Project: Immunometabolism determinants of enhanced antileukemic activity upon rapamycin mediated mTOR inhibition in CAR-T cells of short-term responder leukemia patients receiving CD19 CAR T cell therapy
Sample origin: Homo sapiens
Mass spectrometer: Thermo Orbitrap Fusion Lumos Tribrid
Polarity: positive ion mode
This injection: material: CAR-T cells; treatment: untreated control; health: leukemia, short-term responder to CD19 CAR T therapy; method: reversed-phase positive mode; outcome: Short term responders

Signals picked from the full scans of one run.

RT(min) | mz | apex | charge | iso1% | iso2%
8.91 | 123.0997 | 6.5e5 | - | - | -
8.93 | 130.9664 | 5.4e5 | - | - | -
8.93 | 132.0036 | 5.1e5 | - | - | -
8.95 | 222.1490 | 1.4e6 | 1 | 13 | -
8.98 | 247.1666 | 1.0e6 | 1 | 13 | -
8.98 | 145.0353 | 1.0e6 | - | - | -
8.98 | 138.0914 | 9.2e5 | 1 | 9 | -
8.98 | 125.9862 | 7.7e5 | - | - | -
8.99 | 167.0128 | 3.2e5 | - | - | -
9.01 | 130.9664 | 5.5e5 | - | - | -
9.01 | 140.9820 | 3.8e5 | - | - | -
9.01 | 130.0079 | 3.7e5 | - | - | -
9.04 | 132.0036 | 4.6e5 | - | - | -
9.09 | 153.0853 | 6.7e5 | - | - | -
9.10 | 137.0463 | 6.5e5 | - | - | -
9.10 | 125.5383 | 4.1e5 | - | - | -
9.11 | 238.0763 | 5.6e5 | - | - | -
9.11 | 261.0180 | 4.2e5 | - | - | -
9.12 | 188.0300 | 9.6e5 | - | - | -
9.12 | 373.1732 | 5.4e5 | 1 | 10 | -
9.12 | 215.0602 | 3.7e5 | - | - | -
9.13 | 252.0023 | 1.7e6 | - | - | -
9.13 | 357.0714 | 1.2e6 | - | - | -
9.13 | 248.0978 | 1.2e6 | - | - | -
9.13 | 256.0391 | 1.1e6 | - | - | -
9.13 | 361.0831 | 9.7e5 | - | - | -
9.13 | 232.0590 | 6.7e5 | - | - | -
9.13 | 304.0870 | 6.6e5 | - | - | -
9.13 | 365.0937 | 6.6e5 | - | - | -
9.13 | 140.0682 | 6.2e5 | - | - | -
9.13 | 181.0642 | 5.8e5 | - | - | -
9.13 | 342.1068 | 5.0e5 | - | - | -
9.13 | 479.2104 | 4.9e5 | - | - | -
9.13 | 146.0600 | 4.4e5 | - | - | -
9.13 | 363.0784 | 3.8e5 | - | - | -
9.13 | 224.0075 | 3.7e5 | - | - | -
9.13 | 252.0270 | 3.7e5 | - | - | -
9.13 | 289.0345 | 3.6e5 | - | - | -
9.13 | 357.0871 | 3.5e5 | - | - | -
9.13 | 313.0818 | 3.3e5 | - | - | -
9.13 | 347.0844 | 3.2e5 | - | - | -
9.13 | 572.0801 | 3.1e5 | - | - | -
9.13 | 366.0945 | 3.0e5 | - | - | -
9.13 | 509.1491 | 3.0e5 | - | - | -
9.13 | 286.0763 | 3.0e5 | - | - | -
9.14 | 501.1577 | 2.2e6 | 1 | 8 | 8
9.14 | 510.1524 | 2.0e6 | 1 | 9 | -
9.14 | 172.0588 | 1.9e6 | - | - | -
9.14 | 348.1240 | 4.3e5 | - | - | -
9.14 | 409.1375 | 4.3e5 | - | - | -
9.14 | 259.0936 | 4.3e5 | - | - | -
9.14 | 494.1848 | 3.8e5 | - | - | -
9.14 | 500.1570 | 3.7e5 | - | - | -
9.14 | 274.0497 | 3.3e5 | - | - | -
9.14 | 532.1343 | 3.2e5 | 1 | 50 | -
9.14 | 134.0714 | 3.1e5 | - | - | -
9.15 | 293.0291 | 8.4e5 | - | - | -
9.15 | 356.0796 | 7.5e5 | - | - | -
9.15 | 223.0490 | 4.2e5 | - | - | -
9.15 | 394.0513 | 4.1e5 | - | - | -
9.15 | 302.1964 | 3.9e5 | - | - | -
9.15 | 116.0608 | 3.2e5 | - | - | -
9.15 | 360.0801 | 3.0e5 | - | - | -
9.16 | 137.0463 | 6.5e5 | - | - | -
9.16 | 265.0339 | 5.2e5 | - | - | -
9.20 | 113.9637 | 1.8e6 | - | - | -
9.21 | 128.9507 | 7.9e5 | - | - | -
9.23 | 123.0804 | 4.2e5 | - | - | -
9.23 | 140.9820 | 3.0e5 | - | - | -
9.24 | 113.9637 | 1.9e6 | - | - | -
9.24 | 138.0914 | 7.1e5 | - | - | -
9.24 | 132.0035 | 4.4e5 | - | - | -
9.25 | 240.1807 | 7.8e5 | - | - | -
9.26 | 195.1227 | 2.1e6 | 1 | 9 | 3
9.27 | 217.1047 | 1.4e6 | 1 | 9 | -
9.27 | 128.9507 | 8.7e5 | - | - | -
9.27 | 123.0403 | 3.1e5 | - | - | -
9.28 | 162.9981 | 8.9e5 | - | - | -
9.28 | 125.9862 | 7.6e5 | - | - | -
9.28 | 132.0036 | 4.2e5 | - | - | -
9.28 | 171.9930 | 4.0e5 | - | - | -
9.29 | 130.9664 | 4.9e5 | - | - | -
9.32 | 243.1830 | 5.4e5 | 2 | 33 | -
9.32 | 132.0036 | 4.1e5 | - | - | -
9.35 | 136.0618 | 1.2e6 | 1 | 5 | -
9.36 | 123.0403 | 3.7e5 | - | - | -
9.37 | 151.0353 | 3.0e5 | 1 | 16 | -
9.38 | 118.0862 | 1.4e6 | - | - | -
9.38 | 125.9862 | 7.8e5 | - | - | -
9.39 | 236.9388 | 5.6e5 | - | - | -
9.40 | 190.9931 | 1.6e6 | - | - | -
9.41 | 196.1332 | 1.1e6 | 1 | 11 | -
9.44 | 132.0036 | 4.0e5 | - | - | -
9.48 | 208.1162 | 2.0e6 | - | - | -
9.49 | 128.9507 | 7.8e5 | - | - | -
9.50 | 118.0862 | 1.2e6 | - | - | -
9.50 | 125.9862 | 7.0e5 | - | - | -
9.50 | 143.0396 | 4.4e5 | - | - | -
9.52 | 123.0804 | 4.8e5 | - | - | -
9.53 | 181.0837 | 8.3e5 | 1 | 7 | -
